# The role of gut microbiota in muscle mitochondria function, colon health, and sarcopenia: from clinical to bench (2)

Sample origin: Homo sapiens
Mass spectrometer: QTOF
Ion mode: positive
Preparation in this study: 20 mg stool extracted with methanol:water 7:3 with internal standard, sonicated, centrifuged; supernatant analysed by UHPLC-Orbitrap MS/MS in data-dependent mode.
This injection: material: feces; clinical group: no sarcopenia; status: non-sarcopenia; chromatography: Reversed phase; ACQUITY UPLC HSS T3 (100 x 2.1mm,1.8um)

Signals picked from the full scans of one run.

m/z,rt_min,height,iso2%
278.952,0.68,5.7e3,-
360.955,0.68,4.5e3,23
344.981,0.68,3.6e3,-
268.998,0.68,3.2e3,-
442.957,0.68,2.2e3,-
186.995,0.68,2.0e3,-
426.983,0.68,1.4e3,-
139.915,0.68,1.2e3,-
327.904,0.68,1.2e3,-
508.987,0.68,1.1e3,-
284.972,0.69,1.0e4,6
202.969,0.69,2.6e3,-
366.975,0.69,1.8e3,-
524.959,0.69,1.7e3,-
448.978,0.69,1.7e3,-
120.966,0.69,1.3e3,-
136.940,0.70,1.8e4,-
300.946,0.70,1.0e4,11
218.943,0.70,5.9e3,-
382.949,0.70,3.4e3,-
464.952,0.70,3.1e3,-
138.939,0.70,2.2e3,-
546.954,0.70,2.0e3,-
316.920,0.71,6.9e3,18
376.929,0.71,5.6e3,32
480.926,0.71,3.8e3,-
398.923,0.71,3.0e3,-
562.928,0.71,3.0e3,18
578.902,0.71,2.7e3,-
496.899,0.71,2.2e3,-
540.934,0.71,2.1e3,34
332.893,0.71,1.4e3,-
556.908,0.71,1.3e3,-
414.896,0.71,1.3e3,-
660.904,0.71,1.2e3,-
234.917,0.72,1.9e3,-
458.931,0.73,1.6e3,40
280.949,0.73,1.5e3,-
296.066,0.74,2.0e3,-
112.896,0.74,1.8e3,-
198.053,0.76,2.2e4,6
145.170,0.76,4.0e3,-
182.079,0.76,2.3e3,-
188.175,0.76,1.7e3,-
203.087,0.79,1.2e4,6
316.920,0.79,1.4e3,-
218.943,0.79,1.2e3,-
104.108,0.81,9.1e4,-
341.147,0.81,3.8e3,-
122.072,0.81,3.1e3,-
187.113,0.81,2.7e3,-
182.058,0.82,1.2e5,4
247.202,0.82,6.7e4,-
94.065,0.82,6.2e4,-
325.153,0.82,5.9e4,-
166.084,0.82,5.5e4,-
237.160,0.82,6.6e3,-
265.111,0.82,4.5e3,-
146.154,0.82,2.8e3,-
124.024,0.82,1.3e3,-
309.179,0.83,8.1e4,-
408.206,0.83,1.3e4,-
179.147,0.83,9.4e3,-
275.208,0.83,5.6e3,-
322.241,0.83,4.0e3,-
108.081,0.83,3.0e3,-
381.079,0.83,2.3e3,-
265.166,0.83,1.6e3,-
365.104,0.83,1.2e3,-
144.103,0.83,2.7e5,-
303.228,0.83,1.8e4,-
373.281,0.83,1.3e4,-
145.134,0.83,3.0e3,-
273.193,0.83,2.6e3,-
84.081,0.83,2.4e3,-
289.212,0.83,2.1e3,-
253.155,0.83,1.8e3,-
149.107,0.83,1.4e3,-
116.070,0.83,1.3e3,-
194.118,0.83,1.2e3,-
389.276,0.83,1.1e3,-
230.187,0.84,2.1e5,-
160.134,0.84,1.1e5,-
287.197,0.84,2.3e4,-
146.118,0.84,1.2e4,-
308.226,0.84,5.8e3,-
86.097,0.84,4.6e3,-
118.086,0.84,3.9e3,-
100.076,0.84,3.8e3,-
130.086,0.84,1.9e3,-
101.060,0.84,1.6e3,-
110.060,0.84,1.3e3,-
124.076,0.84,1.2e3,-
267.170,0.84,1.1e3,-
165.131,0.85,3.2e4,-
227.139,0.85,1.2e3,-
168.113,0.85,1.2e3,-
182.058,0.87,6.4e4,4
146.165,0.87,8.5e3,-
198.052,0.87,5.0e3,-
